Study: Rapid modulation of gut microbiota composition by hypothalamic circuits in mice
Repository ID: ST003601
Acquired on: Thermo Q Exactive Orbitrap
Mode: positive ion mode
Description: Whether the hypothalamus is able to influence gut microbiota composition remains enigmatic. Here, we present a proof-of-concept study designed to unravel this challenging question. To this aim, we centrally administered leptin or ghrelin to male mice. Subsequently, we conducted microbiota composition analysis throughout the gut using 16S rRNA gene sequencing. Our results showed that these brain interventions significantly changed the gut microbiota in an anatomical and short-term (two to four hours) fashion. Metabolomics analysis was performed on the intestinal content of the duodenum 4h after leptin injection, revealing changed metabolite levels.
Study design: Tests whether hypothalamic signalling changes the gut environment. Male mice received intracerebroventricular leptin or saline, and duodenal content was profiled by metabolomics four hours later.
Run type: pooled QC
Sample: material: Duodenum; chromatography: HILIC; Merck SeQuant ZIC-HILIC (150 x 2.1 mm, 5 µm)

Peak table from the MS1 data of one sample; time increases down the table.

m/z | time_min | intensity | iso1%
114.091 | 1.20 | 4.3e5 | 6
210.149 | 1.20 | 3.5e5 | -
217.118 | 1.20 | 3.1e5 | -
174.128 | 1.20 | 2.7e5 | -
123.085 | 1.20 | 2.0e5 | -
296.135 | 1.20 | 1.5e5 | -
337.237 | 1.20 | 1.4e5 | -
309.242 | 1.20 | 1.3e5 | -
138.091 | 1.20 | 1.2e5 | -
150.091 | 1.20 | 1.0e5 | -
85.076 | 1.20 | 6.9e4 | -
199.180 | 1.20 | 4.8e4 | -
222.149 | 1.20 | 4.3e4 | -
284.186 | 1.20 | 4.0e4 | -
168.077 | 1.20 | 3.9e4 | -
110.060 | 1.20 | 3.9e4 | -
192.105 | 1.20 | 3.9e4 | -
166.123 | 1.20 | 2.8e4 | -
516.299 | 1.26 | 3.0e5 | 30
71.060 | 1.26 | 2.6e5 | -
638.346 | 1.26 | 8.7e4 | -
127.087 | 1.26 | 8.0e4 | -
300.181 | 1.26 | 7.8e4 | -
108.081 | 1.26 | 7.6e4 | -
62.060 | 1.26 | 6.1e4 | -
164.143 | 1.26 | 3.5e4 | -
123.099 | 1.26 | 3.1e4 | -
210.112 | 1.31 | 5.7e5 | -
158.096 | 1.31 | 3.7e5 | -
180.102 | 1.31 | 3.1e5 | -
303.169 | 1.31 | 2.0e5 | -
228.159 | 1.31 | 1.9e5 | -
305.186 | 1.31 | 1.7e5 | -
112.087 | 1.31 | 1.4e5 | -
353.232 | 1.31 | 1.3e5 | -
357.276 | 1.31 | 1.2e5 | -
98.071 | 1.31 | 1.2e5 | -
389.255 | 1.31 | 9.5e4 | -
154.086 | 1.31 | 9.0e4 | -
375.275 | 1.31 | 8.9e4 | -
126.091 | 1.31 | 7.3e4 | -
170.063 | 1.31 | 6.7e4 | -
404.264 | 1.31 | 5.5e4 | -
140.082 | 1.31 | 4.6e4 | -
76.076 | 1.31 | 3.8e4 | -
242.138 | 1.37 | 9.4e5 | -
245.095 | 1.37 | 7.0e5 | -
256.154 | 1.37 | 2.7e5 | -
174.112 | 1.37 | 2.2e5 | -
339.253 | 1.37 | 1.3e5 | -
268.154 | 1.37 | 1.0e5 | -
144.081 | 1.37 | 9.1e4 | -
83.051 | 1.37 | 5.1e4 | -
81.064 | 1.37 | 4.3e4 | -
111.092 | 1.37 | 4.3e4 | -
80.037 | 1.37 | 4.2e4 | -
87.055 | 1.37 | 3.4e4 | -
140.107 | 1.42 | 9.8e5 | -
212.149 | 1.42 | 9.7e5 | -
563.265 | 1.42 | 5.1e5 | -
346.179 | 1.42 | 4.3e5 | -
151.096 | 1.42 | 4.1e5 | -
64.016 | 1.42 | 4.0e5 | -
168.123 | 1.42 | 3.7e5 | -
105.042 | 1.42 | 3.7e5 | -
186.112 | 1.42 | 1.6e5 | -
424.305 | 1.47 | 1.1e6 | 27
318.148 | 1.47 | 1.0e6 | -
356.254 | 1.47 | 1.0e6 | -
239.148 | 1.47 | 9.9e5 | -
160.097 | 1.47 | 8.0e5 | -
360.194 | 1.47 | 6.3e5 | -
83.058 | 1.47 | 6.1e5 | -
231.134 | 1.47 | 4.6e5 | -
102.091 | 1.47 | 4.4e5 | -
392.217 | 1.47 | 3.5e5 | -
300.201 | 1.47 | 3.0e5 | -
455.322 | 1.47 | 2.6e5 | -
212.128 | 1.47 | 2.2e5 | -
83.080 | 1.47 | 2.1e5 | -
176.038 | 1.47 | 1.9e5 | -
83.041 | 1.47 | 1.7e5 | -
321.172 | 1.47 | 1.1e5 | -
118.065 | 1.47 | 1.0e5 | -
121.101 | 1.47 | 6.1e4 | -
182.081 | 1.47 | 5.6e4 | -
344.261 | 1.53 | 1.2e6 | -
149.074 | 1.53 | 1.0e6 | -
372.249 | 1.53 | 7.4e5 | -
328.223 | 1.53 | 6.9e5 | 16
372.292 | 1.53 | 5.4e5 | -
344.227 | 1.53 | 5.1e5 | -
80.049 | 1.53 | 5.0e5 | -
344.217 | 1.53 | 4.6e5 | -
115.050 | 1.53 | 3.2e5 | -
243.170 | 1.53 | 2.9e5 | -
215.139 | 1.53 | 2.9e5 | -
146.081 | 1.53 | 2.7e5 | -
390.205 | 1.53 | 2.5e5 | -
489.271 | 1.53 | 1.6e5 | -
204.123 | 1.53 | 1.5e5 | -
112.076 | 1.53 | 1.3e5 | -
97.040 | 1.53 | 6.0e4 | -
95.056 | 1.53 | 5.4e4 | -
68.049 | 1.53 | 5.1e4 | -
314.207 | 1.58 | 9.3e5 | -
443.286 | 1.58 | 4.3e5 | -
217.118 | 1.58 | 4.2e5 | -
358.233 | 1.58 | 3.9e5 | 19
469.302 | 1.58 | 3.7e5 | -
401.239 | 1.58 | 3.5e5 | -
362.173 | 1.58 | 3.5e5 | -
325.212 | 1.58 | 3.2e5 | -
376.223 | 1.58 | 1.9e5 | -
169.097 | 1.58 | 1.4e5 | -
374.227 | 1.58 | 9.6e4 | -
302.171 | 1.63 | 5.8e5 | -
246.152 | 1.63 | 5.7e5 | -
388.254 | 1.63 | 3.9e5 | -
406.233 | 1.63 | 3.2e5 | -
152.107 | 1.63 | 1.8e5 | -
802.676 | 1.63 | 1.7e5 | -
299.139 | 1.63 | 1.1e5 | -
170.117 | 1.63 | 9.9e4 | -
441.271 | 1.63 | 9.5e4 | -
128.107 | 1.63 | 8.3e4 | -
85.061 | 1.63 | 4.2e4 | -
427.291 | 1.69 | 1.0e6 | -
139.050 | 1.69 | 1.0e6 | -
187.108 | 1.69 | 9.1e5 | -
718.581 | 1.69 | 8.1e5 | -
404.227 | 1.69 | 7.4e5 | -
193.159 | 1.69 | 4.4e5 | -
401.185 | 1.69 | 2.9e5 | -
230.165 | 1.69 | 1.9e5 | -
202.107 | 1.69 | 1.9e5 | -
164.093 | 1.69 | 1.8e5 | -
198.112 | 1.69 | 1.6e5 | -
135.117 | 1.69 | 1.3e5 | -
445.265 | 1.69 | 1.2e5 | -
229.154 | 1.69 | 1.1e5 | -
459.227 | 1.69 | 1.0e5 | -
106.052 | 1.69 | 7.5e4 | -
274.165 | 1.69 | 7.5e4 | -
533.325 | 1.74 | 1.2e6 | 32
417.216 | 1.74 | 8.9e5 | -
542.355 | 1.74 | 8.8e5 | -
227.175 | 1.74 | 4.5e5 | -
373.221 | 1.74 | 1.9e5 | -
479.250 | 1.74 | 1.7e5 | -
124.087 | 1.74 | 9.3e4 | -
136.087 | 1.74 | 9.0e4 | -
112.087 | 1.74 | 8.6e4 | -
140.082 | 1.74 | 6.7e4 | -
110.071 | 1.74 | 6.4e4 | -
496.273 | 1.74 | 4.0e4 | -
165.113 | 1.74 | 3.3e4 | -
261.144 | 1.80 | 1.1e6 | -
484.363 | 1.80 | 4.0e5 | 29
432.280 | 1.80 | 3.6e5 | 20
290.116 | 1.80 | 2.8e5 | -
348.158 | 1.80 | 2.5e5 | -
178.123 | 1.80 | 1.7e5 | -
328.186 | 1.80 | 1.6e5 | -
301.175 | 1.80 | 9.3e4 | -
483.318 | 1.80 | 9.2e4 | -
434.238 | 1.80 | 6.7e4 | -
139.087 | 1.80 | 3.4e4 | -
126.066 | 1.80 | 3.3e4 | -
481.327 | 1.85 | 1.2e6 | 29
100.076 | 1.85 | 1.2e6 | -
376.153 | 1.85 | 1.1e6 | 15
262.165 | 1.85 | 1.0e6 | -
154.050 | 1.85 | 5.6e5 | -
244.154 | 1.85 | 5.2e5 | -
464.300 | 1.85 | 4.5e5 | -
178.090 | 1.85 | 4.4e5 | -
227.139 | 1.85 | 2.2e5 | -
127.087 | 1.85 | 1.6e5 | -
326.207 | 1.85 | 1.6e5 | -
316.132 | 1.85 | 1.4e5 | -
184.097 | 1.85 | 1.3e5 | -
614.317 | 1.85 | 1.2e5 | -
97.076 | 1.85 | 8.1e4 | -
356.217 | 1.85 | 7.2e4 | -
272.131 | 1.85 | 6.5e4 | -
314.171 | 1.85 | 6.0e4 | -
287.160 | 1.85 | 5.8e4 | -
85.076 | 1.85 | 5.1e4 | -
115.087 | 1.85 | 4.8e4 | -
111.092 | 1.85 | 4.7e4 | -
118.086 | 1.91 | 9.2e5 | 6
190.090 | 1.91 | 5.9e5 | -
376.223 | 1.91 | 5.6e5 | -
316.186 | 1.91 | 5.4e5 | -
114.055 | 1.91 | 5.1e5 | -
436.254 | 1.91 | 4.2e5 | -
247.129 | 1.91 | 3.2e5 | -
130.061 | 1.91 | 3.2e5 | -
358.197 | 1.91 | 3.0e5 | -
176.038 | 1.91 | 2.9e5 | -
390.235 | 1.91 | 2.9e5 | -
415.255 | 1.91 | 2.2e5 | 20
154.062 | 1.91 | 2.1e5 | -
453.307 | 1.91 | 2.0e5 | -
473.297 | 1.91 | 2.0e5 | -
360.212 | 1.91 | 1.9e5 | -
432.223 | 1.91 | 1.7e5 | -
404.205 | 1.91 | 1.6e5 | -
230.102 | 1.91 | 1.6e5 | -
277.121 | 1.91 | 1.6e5 | -
141.113 | 1.91 | 1.6e5 | -
401.239 | 1.91 | 1.5e5 | -
375.169 | 1.91 | 1.5e5 | -
390.169 | 1.91 | 1.5e5 | -
431.232 | 1.91 | 1.5e5 | -
199.108 | 1.91 | 1.4e5 | -
290.142 | 1.91 | 1.4e5 | -
470.296 | 1.91 | 1.3e5 | -
224.076 | 1.91 | 1.3e5 | -
459.281 | 1.91 | 1.2e5 | -
433.211 | 1.91 | 1.1e5 | -
480.314 | 1.91 | 9.8e4 | -
214.107 | 1.91 | 8.9e4 | -
204.069 | 1.91 | 8.6e4 | -
457.265 | 1.91 | 7.8e4 | -
128.071 | 1.91 | 7.2e4 | -
102.055 | 1.91 | 7.0e4 | -
419.195 | 1.91 | 6.6e4 | -
117.074 | 1.91 | 6.5e4 | -
405.179 | 1.91 | 6.4e4 | -
157.097 | 1.91 | 6.3e4 | -
155.081 | 1.91 | 4.8e4 | -
131.081 | 1.91 | 4.8e4 | -
876.558 | 1.91 | 3.5e4 | -
314.207 | 1.96 | 1.2e6 | -
286.176 | 1.96 | 7.2e5 | -
476.306 | 1.96 | 2.0e5 | 17
413.239 | 1.96 | 1.7e5 | -
177.164 | 1.96 | 1.7e5 | -
501.335 | 1.96 | 1.6e5 | -
444.222 | 1.96 | 1.5e5 | -
195.174 | 1.96 | 1.4e5 | -
528.339 | 1.96 | 1.3e5 | -
204.087 | 1.96 | 8.6e4 | -
98.071 | 1.96 | 8.1e4 | -
122.071 | 1.96 | 7.2e4 | -
229.118 | 1.96 | 6.4e4 | -
515.286 | 1.96 | 5.5e4 | -
88.112 | 1.96 | 4.4e4 | -
156.102 | 2.02 | 7.1e5 | -
417.234 | 2.02 | 4.4e5 | -
344.218 | 2.02 | 3.2e5 | 19
173.128 | 2.02 | 2.1e5 | -
172.097 | 2.02 | 1.6e5 | -
504.248 | 2.02 | 9.9e4 | -
555.349 | 2.02 | 5.1e4 | -
420.259 | 2.02 | 4.2e4 | -
151.061 | 2.07 | 1.1e6 | 6
844.687 | 2.07 | 1.0e6 | 55
425.239 | 2.07 | 8.1e5 | 21
497.358 | 2.07 | 8.1e5 | 25
480.332 | 2.07 | 4.0e5 | 35
334.143 | 2.07 | 3.4e5 | -
123.085 | 2.07 | 3.4e5 | -
190.107 | 2.07 | 3.4e5 | -
472.222 | 2.07 | 2.9e5 | 21
332.163 | 2.07 | 2.8e5 | -
185.128 | 2.07 | 2.4e5 | -
213.123 | 2.07 | 1.9e5 | -
399.224 | 2.07 | 1.7e5 | -
155.118 | 2.07 | 1.6e5 | -
816.655 | 2.07 | 1.6e5 | -
568.457 | 2.07 | 1.5e5 | -
466.316 | 2.07 | 1.5e5 | -
170.081 | 2.07 | 1.5e5 | -
832.686 | 2.07 | 1.0e5 | 53
84.066 | 2.07 | 7.0e4 | -
95.063 | 2.07 | 4.5e4 | -
199.180 | 2.07 | 3.7e4 | -
442.207 | 2.07 | 3.6e4 | -
69.045 | 2.07 | 3.6e4 | -
117.066 | 2.07 | 3.1e4 | -
444.245 | 2.13 | 1.2e6 | 19
84.081 | 2.13 | 1.2e6 | -
669.414 | 2.13 | 7.9e5 | 39
551.286 | 2.13 | 6.2e5 | -
461.272 | 2.13 | 5.4e5 | -
183.113 | 2.13 | 5.3e5 | -
164.074 | 2.13 | 5.1e5 | -
818.671 | 2.13 | 2.5e5 | 51
790.640 | 2.13 | 2.4e5 | 47
540.426 | 2.13 | 2.1e5 | 33
342.202 | 2.13 | 2.1e5 | -
141.004 | 2.13 | 1.8e5 | -
182.985 | 2.13 | 1.7e5 | -
441.270 | 2.13 | 1.7e5 | -
595.380 | 2.13 | 1.6e5 | -
483.343 | 2.13 | 1.3e5 | -
431.250 | 2.13 | 1.2e5 | -
320.160 | 2.13 | 9.7e4 | -
344.181 | 2.13 | 7.8e4 | -
168.102 | 2.13 | 5.8e4 | -
128.082 | 2.13 | 3.8e4 | -
105.953 | 2.13 | 3.8e4 | -
408.293 | 2.18 | 9.2e5 | -
884.543 | 2.18 | 5.3e5 | 63
762.609 | 2.18 | 2.8e5 | 46
402.169 | 2.18 | 2.1e5 | -
389.185 | 2.18 | 1.9e5 | -
169.097 | 2.18 | 1.8e5 | -
650.390 | 2.18 | 1.8e5 | 38
139.112 | 2.18 | 1.8e5 | -
447.260 | 2.18 | 1.4e5 | -
520.333 | 2.18 | 1.1e5 | -
860.543 | 2.18 | 1.1e5 | -
288.144 | 2.18 | 9.2e4 | -
387.223 | 2.18 | 8.8e4 | -
106.053 | 2.18 | 7.7e4 | -
514.322 | 2.18 | 6.0e4 | -
158.081 | 2.18 | 5.5e4 | -
564.359 | 2.18 | 4.3e4 | -
176.113 | 2.18 | 4.1e4 | -
74.096 | 2.24 | 1.1e6 | -
526.323 | 2.24 | 3.9e5 | -
597.306 | 2.24 | 3.3e5 | 36
176.074 | 2.24 | 3.0e5 | -
82.053 | 2.24 | 8.3e4 | -
288.155 | 2.24 | 7.0e4 | -
451.218 | 2.24 | 5.2e4 | -
534.346 | 2.24 | 3.6e4 | -
170.096 | 2.24 | 3.3e4 | -
332.181 | 2.29 | 3.7e5 | 11
141.102 | 2.29 | 3.3e5 | -
320.127 | 2.29 | 3.2e5 | -
250.093 | 2.29 | 2.7e5 | -
329.153 | 2.29 | 1.9e5 | -
443.231 | 2.29 | 7.9e4 | -
246.097 | 2.29 | 6.6e4 | -
148.097 | 2.29 | 6.0e4 | -
455.250 | 2.29 | 4.9e4 | -
86.023 | 2.29 | 4.8e4 | -
209.138 | 2.29 | 4.6e4 | -
349.208 | 2.29 | 4.4e4 | -
314.170 | 2.29 | 4.3e4 | -
466.199 | 2.29 | 3.6e4 | -
162.095 | 2.29 | 3.4e4 | -
110.060 | 2.29 | 3.0e4 | -
413.275 | 2.35 | 1.0e6 | 20
217.118 | 2.35 | 7.9e5 | 9
836.543 | 2.35 | 6.2e5 | 47
496.312 | 2.35 | 4.9e5 | 26
435.190 | 2.35 | 4.6e5 | -
272.160 | 2.35 | 2.7e5 | 15
340.230 | 2.35 | 2.4e5 | -
261.144 | 2.35 | 2.1e5 | -
189.123 | 2.35 | 9.2e4 | -
145.097 | 2.35 | 9.0e4 | -
126.091 | 2.35 | 7.1e4 | -
394.196 | 2.35 | 6.3e4 | -
374.163 | 2.35 | 5.6e4 | -
269.149 | 2.35 | 4.3e4 | -
385.272 | 2.35 | 3.6e4 | -
477.236 | 2.35 | 3.6e4 | -
548.306 | 2.35 | 3.3e4 | -
202.130 | 2.35 | 2.9e4 | -
357.213 | 2.40 | 7.6e5 | 15
399.260 | 2.40 | 6.3e5 | 18
427.255 | 2.40 | 5.6e5 | 21
248.114 | 2.40 | 4.4e5 | -
258.145 | 2.40 | 3.7e5 | -
162.076 | 2.40 | 2.6e5 | -
445.265 | 2.40 | 2.5e5 | -
358.197 | 2.40 | 2.4e5 | -
482.329 | 2.40 | 1.6e5 | -
175.148 | 2.40 | 1.5e5 | -
480.278 | 2.40 | 1.5e5 | -
392.191 | 2.40 | 1.4e5 | -
544.313 | 2.40 | 1.4e5 | -
366.176 | 2.40 | 1.1e5 | -
176.092 | 2.40 | 1.1e5 | -
468.282 | 2.40 | 1.0e5 | -
812.543 | 2.40 | 8.5e4 | 51
448.254 | 2.40 | 7.8e4 | -
450.269 | 2.40 | 6.5e4 | -
429.234 | 2.40 | 6.0e4 | -
814.557 | 2.40 | 5.2e4 | -
337.273 | 2.40 | 5.1e4 | -
144.066 | 2.40 | 4.7e4 | -
500.253 | 2.40 | 4.5e4 | -
559.378 | 2.40 | 3.5e4 | -
215.103 | 2.40 | 3.1e4 | -
359.192 | 2.46 | 5.9e5 | -
180.088 | 2.46 | 3.5e5 | -
161.092 | 2.46 | 2.0e5 | -
486.292 | 2.46 | 1.7e5 | -
418.225 | 2.46 | 7.5e4 | 35
374.191 | 2.46 | 5.8e4 | -
383.229 | 2.46 | 4.2e4 | -
463.222 | 2.46 | 3.2e4 | -
